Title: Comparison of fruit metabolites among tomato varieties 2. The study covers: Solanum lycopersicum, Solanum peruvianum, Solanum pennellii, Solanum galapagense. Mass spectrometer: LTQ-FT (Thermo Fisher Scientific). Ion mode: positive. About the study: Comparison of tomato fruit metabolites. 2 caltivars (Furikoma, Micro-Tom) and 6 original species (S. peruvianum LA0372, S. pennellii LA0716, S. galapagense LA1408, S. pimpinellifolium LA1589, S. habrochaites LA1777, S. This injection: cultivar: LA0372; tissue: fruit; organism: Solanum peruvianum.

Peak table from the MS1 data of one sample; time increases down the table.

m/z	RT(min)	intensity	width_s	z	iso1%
235.181	19.62	3.5e5	29	1	15
828.439	19.71	8.6e5	11	1	41
642.798	19.71	6.9e5	15	2	72
1284.593	19.71	4.7e5	8	1	73
1285.095	19.71	1.9e5	8	2	185
666.388	19.71	9.5e4	13	1	39
651.313	19.71	7.8e4	11	2	51
561.772	19.71	7.1e4	19	2	56
457.157	19.75	1.3e5	39	-	-
142.098	19.75	7.2e4	14	-	-
534.785	19.78	3.2e5	6	2	57
612.412	19.78	2.0e5	10	-	-
543.297	19.78	1.9e5	6	-	-
1068.563	19.78	1.0e5	6	-	-
947.287	19.81	2.5e5	10	1	48
533.260	19.81	1.5e5	12	-	-
606.367	19.85	6.2e4	10	-	-
531.762	19.85	5.7e4	10	-	-
570.777	19.88	4.7e5	8	2	61
235.181	19.88	3.4e5	20	-	-
684.398	19.88	2.9e5	8	-	-
579.290	19.88	1.1e5	6	-	-
1140.554	19.88	7.8e4	6	-	-
525.779	19.91	2.5e5	8	2	48
594.403	19.91	2.0e5	8	1	32
1050.557	19.91	1.3e5	8	-	-
554.782	19.91	1.2e5	6	-	-
533.776	20.02	7.0e5	8	2	47
610.397	20.02	4.8e5	8	1	39
542.290	20.02	2.8e5	6	2	57
1066.548	20.02	1.6e5	8	-	-
610.385	20.02	6.6e4	8	-	-
449.167	20.05	6.6e4	7	-	-
977.296	20.05	6.4e4	7	1	31
611.162	20.11	1.0e6	8	1	28
1050.553	20.11	6.5e5	10	1	52
611.150	20.11	1.4e5	8	1	28
525.779	20.14	7.4e5	10	2	50
594.402	20.14	6.0e5	10	1	33
534.293	20.14	1.7e5	8	2	49
623.199	20.14	1.6e5	8	-	-
594.390	20.14	7.9e4	8	1	39
142.098	20.14	6.9e4	11	-	-
540.766	20.21	9.7e5	8	2	53
624.376	20.21	8.0e5	8	1	32
1080.528	20.21	7.4e5	8	1	60
235.181	20.21	3.2e5	15	-	-
549.280	20.21	2.9e5	8	2	53
462.323	20.21	2.8e5	8	-	-
619.210	20.21	2.6e5	8	1	18
533.260	20.21	2.3e5	10	1	16
369.119	20.24	1.9e5	8	1	15
142.098	20.30	7.8e4	37	-	-
653.208	20.33	9.4e4	8	-	-
252.086	20.33	5.9e4	10	-	-
476.192	20.37	1.7e5	8	1	15
378.036	20.40	3.1e5	10	-	-
622.359	20.40	9.0e4	10	1	32
539.757	20.40	7.6e4	12	2	57
1078.508	20.40	6.4e4	10	1	40
473.202	20.43	1.2e5	10	-	-
525.779	20.53	1.1e5	7	-	-
1050.553	20.53	9.6e4	9	1	60
594.402	20.53	6.8e4	11	-	-
666.386	20.56	5.7e5	7	1	35
561.771	20.56	5.6e5	7	2	59
1122.538	20.56	4.3e5	7	1	53
457.156	20.56	1.0e5	16	-	-
570.285	20.56	6.8e4	7	-	-
561.761	20.59	8.1e4	9	1	20
369.119	20.62	6.4e4	9	-	-
142.098	20.65	6.7e4	26	-	-
443.155	20.65	5.9e4	7	-	-
554.781	20.68	4.7e5	9	2	55
652.406	20.68	4.1e5	7	1	34
1108.557	20.68	4.0e5	7	1	58
235.181	20.68	3.5e5	35	1	14
378.035	20.68	3.4e5	24	-	-
563.294	20.68	1.1e5	7	2	53
380.033	20.68	1.0e5	43	-	-
560.763	20.68	9.8e4	5	-	-
664.370	20.68	8.8e4	7	-	-
1120.520	20.68	8.2e4	7	-	-
1108.518	20.68	5.7e4	7	1	56
376.038	20.84	3.6e5	118	1	14
295.175	20.84	1.0e5	8	-	-
457.157	20.93	1.9e5	9	-	-
561.772	20.96	1.6e6	7	2	63
1122.541	20.96	1.6e6	7	1	60
666.388	20.96	1.5e6	7	1	36
748.699	20.96	2.8e5	7	-	-
609.288	20.96	2.5e5	11	1	31
570.286	20.96	2.2e5	7	2	45
561.762	20.96	2.0e5	7	2	44
504.335	20.96	1.2e5	7	-	-
480.746	20.96	1.0e5	7	2	44
960.489	20.96	7.6e4	7	-	-
828.444	20.96	6.4e4	7	1	30
380.035	20.96	5.8e4	13	-	-
142.098	20.99	6.7e4	13	-	-
